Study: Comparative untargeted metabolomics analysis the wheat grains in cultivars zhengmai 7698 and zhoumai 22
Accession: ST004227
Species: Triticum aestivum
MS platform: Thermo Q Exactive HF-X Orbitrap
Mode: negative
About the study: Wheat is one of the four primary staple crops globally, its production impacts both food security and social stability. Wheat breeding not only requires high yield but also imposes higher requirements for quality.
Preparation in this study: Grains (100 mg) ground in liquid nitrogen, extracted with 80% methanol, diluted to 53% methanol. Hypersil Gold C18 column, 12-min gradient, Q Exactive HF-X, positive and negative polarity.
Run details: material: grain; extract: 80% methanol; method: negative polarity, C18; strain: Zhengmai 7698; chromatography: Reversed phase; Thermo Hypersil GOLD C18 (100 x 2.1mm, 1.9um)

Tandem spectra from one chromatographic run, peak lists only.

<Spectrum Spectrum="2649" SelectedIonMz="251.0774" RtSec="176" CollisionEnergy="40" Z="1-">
<mz_values>53.0644 58.0585 59.0130 97.0149 183.0299 222.9224 251.0805</mz_values>
<intensity_values>51 47 74 59 100 63 78</intensity_values>
</Spectrum>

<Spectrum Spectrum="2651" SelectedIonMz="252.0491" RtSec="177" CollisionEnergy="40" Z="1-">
<mz_values>79.0836 150.9739 176.8117 180.0651 207.0567 208.0612 217.1086 252.0527</mz_values>
<intensity_values>34 45 44 74 44 47 59 100</intensity_values>
</Spectrum>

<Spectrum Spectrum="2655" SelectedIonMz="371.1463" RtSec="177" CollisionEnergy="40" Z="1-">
<mz_values>100.0406 150.0555 308.7855 353.1400 371.1516</mz_values>
<intensity_values>22 100 23 69 67</intensity_values>
</Spectrum>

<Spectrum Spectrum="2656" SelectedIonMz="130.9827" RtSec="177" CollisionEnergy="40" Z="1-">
<mz_values>67.1951 108.7533</mz_values>
<intensity_values>88 100</intensity_values>
</Spectrum>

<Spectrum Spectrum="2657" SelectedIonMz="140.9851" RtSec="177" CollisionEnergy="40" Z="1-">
<mz_values>60.5508 61.0488 62.4050 94.3183 94.6863 118.8709</mz_values>
<intensity_values>58 55 100 54 56 54</intensity_values>
</Spectrum>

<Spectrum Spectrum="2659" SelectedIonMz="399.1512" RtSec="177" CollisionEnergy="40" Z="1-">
<mz_values>101.0240 237.0995 245.9062 300.9804 399.1535</mz_values>
<intensity_values>33 30 30 100 53</intensity_values>
</Spectrum>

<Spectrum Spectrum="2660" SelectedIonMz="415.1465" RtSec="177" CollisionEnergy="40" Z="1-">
<mz_values>51.0057 213.8018 220.1487 300.9795 394.0977</mz_values>
<intensity_values>5 100 6 25 6</intensity_values>
</Spectrum>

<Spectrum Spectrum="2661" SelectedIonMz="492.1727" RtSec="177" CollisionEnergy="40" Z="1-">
<mz_values>92.1233 150.0571 219.7643 269.7241 301.0052</mz_values>
<intensity_values>17 22 100 18 23</intensity_values>
</Spectrum>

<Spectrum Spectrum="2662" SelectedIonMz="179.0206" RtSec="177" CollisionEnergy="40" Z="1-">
<mz_values>59.0128 71.0133 87.0081 89.0241 90.9970 92.9948 122.9594 134.9870 150.9533 161.0470</mz_values>
<intensity_values>6 3 2 4 38 5 3 100 11 3</intensity_values>
</Spectrum>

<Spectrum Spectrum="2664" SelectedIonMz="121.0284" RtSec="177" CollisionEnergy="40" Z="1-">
<mz_values>65.9375 73.9513 76.9448 83.8938 85.0764 121.0283</mz_values>
<intensity_values>5 6 6 5 5 100</intensity_values>
</Spectrum>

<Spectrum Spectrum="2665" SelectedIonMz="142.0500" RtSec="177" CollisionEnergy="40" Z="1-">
<mz_values>51.6302 56.3803 62.3810 63.4641 67.5771</mz_values>
<intensity_values>67 89 100 74 83</intensity_values>
</Spectrum>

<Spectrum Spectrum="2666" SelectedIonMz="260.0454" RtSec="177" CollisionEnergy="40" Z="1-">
<mz_values>58.9793 89.0056 130.0879 180.0677 221.8444 230.0371 260.0492</mz_values>
<intensity_values>18 17 65 24 24 34 100</intensity_values>
</Spectrum>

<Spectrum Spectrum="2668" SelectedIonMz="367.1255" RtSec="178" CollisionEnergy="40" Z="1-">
<mz_values>60.6541 62.3611 64.7957 123.0161 151.5083 188.0648 219.5581 219.5843 367.1293</mz_values>
<intensity_values>23 30 23 30 25 24 100 53 69</intensity_values>
</Spectrum>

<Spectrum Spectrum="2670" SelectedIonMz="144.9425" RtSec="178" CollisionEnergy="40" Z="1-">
<mz_values>50.4224 54.1140 59.0327 62.4563 81.4595 82.3902 87.5491</mz_values>
<intensity_values>75 84 78 83 85 82 100</intensity_values>
</Spectrum>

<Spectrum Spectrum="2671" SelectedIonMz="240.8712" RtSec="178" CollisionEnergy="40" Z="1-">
<mz_values>113.0243 150.9166 151.0518 168.9263 173.0449 212.8956 212.9170 222.9882 240.8701</mz_values>
<intensity_values>33 63 19 22 100 19 27 13 87</intensity_values>
</Spectrum>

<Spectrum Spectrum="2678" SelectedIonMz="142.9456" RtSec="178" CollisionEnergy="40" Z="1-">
<mz_values>62.3890 62.3922 72.0810 92.5141 122.1886</mz_values>
<intensity_values>82 100 90 73 75</intensity_values>
</Spectrum>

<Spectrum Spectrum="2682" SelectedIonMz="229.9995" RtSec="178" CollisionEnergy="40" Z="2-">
<mz_values>96.9593 98.0238 99.9254 102.0547 168.0672 181.8974 186.0234 212.0576 221.5504 221.5729</mz_values>
<intensity_values>40 35 48 100 47 93 36 40 32 36</intensity_values>
</Spectrum>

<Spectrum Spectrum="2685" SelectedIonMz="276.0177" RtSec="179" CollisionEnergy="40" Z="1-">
<mz_values>102.9488 136.0076 181.8988 186.0218 204.0356 214.2666 229.8760 232.0291 248.0236</mz_values>
<intensity_values>22 12 20 100 15 27 20 15 66</intensity_values>
</Spectrum>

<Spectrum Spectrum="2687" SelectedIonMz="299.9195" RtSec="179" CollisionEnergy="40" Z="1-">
<mz_values>56.1179 62.4652 62.4680 63.6287 66.4110 98.8615 158.8901 167.5769 181.6685</mz_values>
<intensity_values>58 100 76 64 66 67 93 67 69</intensity_values>
</Spectrum>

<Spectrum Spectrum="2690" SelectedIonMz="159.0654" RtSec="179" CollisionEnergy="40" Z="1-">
<mz_values>68.9951 70.9976 86.9927 99.0082 102.9876 114.9877 129.0197 130.9826 144.0053 159.0674</mz_values>
<intensity_values>3 5 12 3 32 9 3 100 4 3</intensity_values>
</Spectrum>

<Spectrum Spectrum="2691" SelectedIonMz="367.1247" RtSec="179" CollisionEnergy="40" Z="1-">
<mz_values>71.0205 158.8481 199.7648 215.1378 215.1638 249.0625 300.9917 334.7286</mz_values>
<intensity_values>14 12 14 59 100 17 49 15</intensity_values>
</Spectrum>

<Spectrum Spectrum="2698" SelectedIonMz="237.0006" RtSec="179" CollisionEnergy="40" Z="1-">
<mz_values>71.0131 103.9203 115.0039 120.9968 132.9911 152.9970 169.0128 214.1598</mz_values>
<intensity_values>7 7 17 23 12 8 7 100</intensity_values>
</Spectrum>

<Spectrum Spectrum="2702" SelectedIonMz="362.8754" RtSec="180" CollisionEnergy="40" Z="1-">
<mz_values>59.0130 79.9126 99.9254 202.9316 217.0491 231.8146 245.8110 295.1076 300.9855</mz_values>
<intensity_values>18 15 17 20 100 15 19 50 46</intensity_values>
</Spectrum>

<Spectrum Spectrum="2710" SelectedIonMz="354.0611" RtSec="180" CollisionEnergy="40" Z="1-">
<mz_values>134.8415 155.9826 183.9166 215.1367 215.1834 300.9882</mz_values>
<intensity_values>49 49 47 100 66 90</intensity_values>
</Spectrum>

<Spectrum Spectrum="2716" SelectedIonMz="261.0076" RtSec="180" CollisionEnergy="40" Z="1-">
<mz_values>181.0516 187.0741 214.9288 216.8992</mz_values>
<intensity_values>64 61 100 66</intensity_values>
</Spectrum>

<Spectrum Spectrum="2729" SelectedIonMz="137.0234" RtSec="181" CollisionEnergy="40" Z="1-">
<mz_values>54.3920 70.0406 74.5810 82.4767 88.4139 89.3419 107.1199 133.8265</mz_values>
<intensity_values>90 80 85 92 97 83 89 100</intensity_values>
</Spectrum>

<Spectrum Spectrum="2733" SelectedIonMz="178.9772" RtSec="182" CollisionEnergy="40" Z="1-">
<mz_values>59.0126 71.0133 87.0083 89.0240 90.9969 92.9952 122.9594 134.9869 150.9533 178.9791</mz_values>
<intensity_values>6 5 3 4 42 4 3 100 12 35</intensity_values>
</Spectrum>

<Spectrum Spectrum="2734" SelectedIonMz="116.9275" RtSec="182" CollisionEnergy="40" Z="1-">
<mz_values>62.3582 71.9725 79.1324 96.8765 116.9286</mz_values>
<intensity_values>44 25 28 24 100</intensity_values>
</Spectrum>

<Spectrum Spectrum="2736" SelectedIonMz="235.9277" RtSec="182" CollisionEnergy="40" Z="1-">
<mz_values>103.9204 115.0025 120.9956 131.9999 132.9913 152.9975</mz_values>
<intensity_values>19 96 100 18 35 29</intensity_values>
</Spectrum>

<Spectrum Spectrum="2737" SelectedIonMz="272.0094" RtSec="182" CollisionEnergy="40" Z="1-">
<mz_values>68.0163 153.0448 175.8499 225.9831 226.0064 227.9943 272.0110</mz_values>
<intensity_values>23 27 23 23 100 28 29</intensity_values>
</Spectrum>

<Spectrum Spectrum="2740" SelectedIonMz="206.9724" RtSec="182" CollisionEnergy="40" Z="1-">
<mz_values>73.0290 75.0020 92.9956 118.9918 131.0345 139.0019 161.0449 162.9820 192.0446 206.9718</mz_values>
<intensity_values>4 14 3 68 2 4 14 100 2 45</intensity_values>
</Spectrum>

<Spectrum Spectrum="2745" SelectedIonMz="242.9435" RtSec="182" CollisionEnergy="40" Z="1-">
<mz_values>84.1112 87.0083 118.9653 146.9603 174.9555</mz_values>
<intensity_values>3 6 16 77 100</intensity_values>
</Spectrum>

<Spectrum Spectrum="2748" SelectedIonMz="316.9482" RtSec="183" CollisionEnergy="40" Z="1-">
<mz_values>69.9381 112.9841 133.0512 163.1470 180.9741 263.1433 300.9957</mz_values>
<intensity_values>17 100 19 24 22 20 62</intensity_values>
</Spectrum>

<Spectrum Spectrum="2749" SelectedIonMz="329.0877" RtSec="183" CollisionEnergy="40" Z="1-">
<mz_values>59.0130 61.9875 93.8917 167.0352 210.8982 280.3459 300.9748 301.0164 329.0901</mz_values>
<intensity_values>22 48 22 25 27 21 100 44 26</intensity_values>
</Spectrum>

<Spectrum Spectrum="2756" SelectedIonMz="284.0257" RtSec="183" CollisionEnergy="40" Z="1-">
<mz_values>62.3974 93.3409 93.3684 98.9564 130.6853 165.3925 215.4646 217.6345 256.0324</mz_values>
<intensity_values>16 10 10 19 8 9 100 11 46</intensity_values>
</Spectrum>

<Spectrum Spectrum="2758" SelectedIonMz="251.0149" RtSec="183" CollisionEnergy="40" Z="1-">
<mz_values>59.0130 175.1964 176.9195 183.0285 194.9267 217.1207 251.0172</mz_values>
<intensity_values>87 55 49 100 63 92 60</intensity_values>
</Spectrum>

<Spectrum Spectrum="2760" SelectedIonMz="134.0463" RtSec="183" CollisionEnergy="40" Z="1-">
<mz_values>54.5659 62.3605 112.6626 134.0468</mz_values>
<intensity_values>70 88 67 100</intensity_values>
</Spectrum>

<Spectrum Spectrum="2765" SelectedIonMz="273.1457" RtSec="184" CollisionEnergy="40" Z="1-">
<mz_values>93.8578 94.0287 124.8307 144.9455 197.2189 215.9112 227.0700</mz_values>
<intensity_values>11 9 10 9 9 100 28</intensity_values>
</Spectrum>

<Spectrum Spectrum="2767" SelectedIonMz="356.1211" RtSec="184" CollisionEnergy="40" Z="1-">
<mz_values>54.2129 55.3035 60.4301 89.0239 104.9801 122.5113 155.4464 217.5282 255.3717 300.9887</mz_values>
<intensity_values>14 16 17 60 14 16 14 100 14 35</intensity_values>
</Spectrum>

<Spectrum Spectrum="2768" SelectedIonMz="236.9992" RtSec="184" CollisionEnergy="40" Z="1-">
<mz_values>53.9942 65.0535 103.9200 115.0029 120.9955 132.9912 152.9968 215.2450 215.2714 224.0037</mz_values>
<intensity_values>12 12 16 54 67 14 15 36 100 12</intensity_values>
</Spectrum>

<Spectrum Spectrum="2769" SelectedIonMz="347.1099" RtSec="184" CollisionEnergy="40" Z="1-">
<mz_values>53.0128 60.9312 78.9582 180.0172 213.8328 215.2114 215.2583 298.8243 300.9802 347.1139</mz_values>
<intensity_values>46 47 55 53 53 49 100 50 70 82</intensity_values>
</Spectrum>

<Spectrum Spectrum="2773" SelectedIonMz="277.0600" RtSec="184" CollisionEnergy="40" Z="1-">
<mz_values>73.0072 76.0552 138.0407 141.8913 260.9845</mz_values>
<intensity_values>96 95 98 87 100</intensity_values>
</Spectrum>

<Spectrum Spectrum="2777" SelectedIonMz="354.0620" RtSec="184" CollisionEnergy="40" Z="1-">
<mz_values>151.9068 183.9129 214.1882 214.2128 217.2696 300.9966 325.7596 354.0663</mz_values>
<intensity_values>8 8 100 23 10 35 9 16</intensity_values>
</Spectrum>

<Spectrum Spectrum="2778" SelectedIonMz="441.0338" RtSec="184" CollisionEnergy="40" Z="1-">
<mz_values>166.9336 216.2506 216.2771 300.9822 365.6750 408.3050</mz_values>
<intensity_values>13 100 34 27 18 13</intensity_values>
</Spectrum>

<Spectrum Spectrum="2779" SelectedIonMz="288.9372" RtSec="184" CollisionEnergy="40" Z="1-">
<mz_values>98.0432 146.9613 174.9569 270.1763</mz_values>
<intensity_values>32 60 100 38</intensity_values>
</Spectrum>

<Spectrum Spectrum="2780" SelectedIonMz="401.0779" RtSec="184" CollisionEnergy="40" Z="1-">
<mz_values>135.0312 171.9016 250.7961 263.8409 289.7619 300.9813 329.2635 340.7544 376.3395 383.2725</mz_values>
<intensity_values>100 74 78 77 77 94 81 74 73 86</intensity_values>
</Spectrum>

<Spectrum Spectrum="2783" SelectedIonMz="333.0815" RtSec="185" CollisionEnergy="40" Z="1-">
<mz_values>127.8618 272.1228 300.9768</mz_values>
<intensity_values>82 87 100</intensity_values>
</Spectrum>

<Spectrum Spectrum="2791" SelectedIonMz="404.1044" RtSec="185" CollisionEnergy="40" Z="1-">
<mz_values>61.9877 146.0296 217.7975 217.8243 301.0046</mz_values>
<intensity_values>54 24 82 100 41</intensity_values>
</Spectrum>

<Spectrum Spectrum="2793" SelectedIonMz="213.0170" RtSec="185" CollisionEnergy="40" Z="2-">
<mz_values>87.0081 114.0560 145.0508 150.9159 213.0203 218.3292 221.5430 221.5662 300.9958 399.2877</mz_values>
<intensity_values>100 47 32 45 36 31 51 79 31 34</intensity_values>
</Spectrum>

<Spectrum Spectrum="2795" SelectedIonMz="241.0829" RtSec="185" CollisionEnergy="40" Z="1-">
<mz_values>113.0244 115.1155 120.9550 150.9151 172.9418 173.0448 194.9069 212.8954 212.9178 241.0835</mz_values>
<intensity_values>34 11 11 56 14 100 12 18 29 70</intensity_values>
</Spectrum>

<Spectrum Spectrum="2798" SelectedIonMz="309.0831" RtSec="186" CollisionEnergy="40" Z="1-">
<mz_values>59.0132 61.9179 81.0255 113.0247 146.0830 233.7483 300.9695 301.0048 309.0862</mz_values>
<intensity_values>100 34 40 33 71 33 55 82 88</intensity_values>
</Spectrum>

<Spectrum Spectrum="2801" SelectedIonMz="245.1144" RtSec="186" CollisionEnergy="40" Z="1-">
<mz_values>57.9874 129.1034 176.9008 201.1256 245.1164</mz_values>
<intensity_values>43 95 74 52 100</intensity_values>
</Spectrum>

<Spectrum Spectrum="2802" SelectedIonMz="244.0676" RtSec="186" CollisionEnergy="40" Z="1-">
<mz_values>78.0473 83.0648 90.0352 121.0136 216.0751 244.0703</mz_values>
<intensity_values>25 31 34 26 100 52</intensity_values>
</Spectrum>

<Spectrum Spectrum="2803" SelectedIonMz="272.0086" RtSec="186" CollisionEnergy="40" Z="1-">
<mz_values>54.5912 63.9543 132.0669 153.3430 216.5901 216.6325 221.5413 221.5646 226.0058 240.6471</mz_values>
<intensity_values>36 27 33 26 34 29 51 87 100 29</intensity_values>
</Spectrum>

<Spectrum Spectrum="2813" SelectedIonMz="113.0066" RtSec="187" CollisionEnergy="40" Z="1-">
<mz_values>51.0507 62.3708 90.9143</mz_values>
<intensity_values>58 100 74</intensity_values>
</Spectrum>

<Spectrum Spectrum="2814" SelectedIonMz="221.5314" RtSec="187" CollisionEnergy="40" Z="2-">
<mz_values>59.0130 62.4075 71.0128 76.5025 168.0397 174.9196 190.9997 192.9284 206.0235 218.0411</mz_values>
<intensity_values>22 20 22 22 23 74 28 100 33 24</intensity_values>
</Spectrum>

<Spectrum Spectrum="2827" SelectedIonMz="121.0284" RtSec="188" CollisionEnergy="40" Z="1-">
<mz_values>54.2327 54.8945 62.4352 121.0285</mz_values>
<intensity_values>5 6 8 100</intensity_values>
</Spectrum>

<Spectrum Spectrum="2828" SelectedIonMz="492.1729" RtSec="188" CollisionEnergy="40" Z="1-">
<mz_values>58.0285 150.0562 215.0271 215.0532 300.9759 422.2890 427.1566 492.1797</mz_values>
<intensity_values>11 26 43 100 20 12 11 33</intensity_values>
</Spectrum>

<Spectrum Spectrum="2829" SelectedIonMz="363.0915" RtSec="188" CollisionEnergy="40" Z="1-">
<mz_values>54.0183 59.0130 99.9252 110.0944 295.1075 300.9786 326.9078</mz_values>
<intensity_values>26 40 45 28 100 78 28</intensity_values>
</Spectrum>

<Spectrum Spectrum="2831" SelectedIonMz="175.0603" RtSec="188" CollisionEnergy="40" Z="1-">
<mz_values>102.9702 118.9652 146.9603 146.9887 160.9763</mz_values>
<intensity_values>1 31 100 1 2</intensity_values>
</Spectrum>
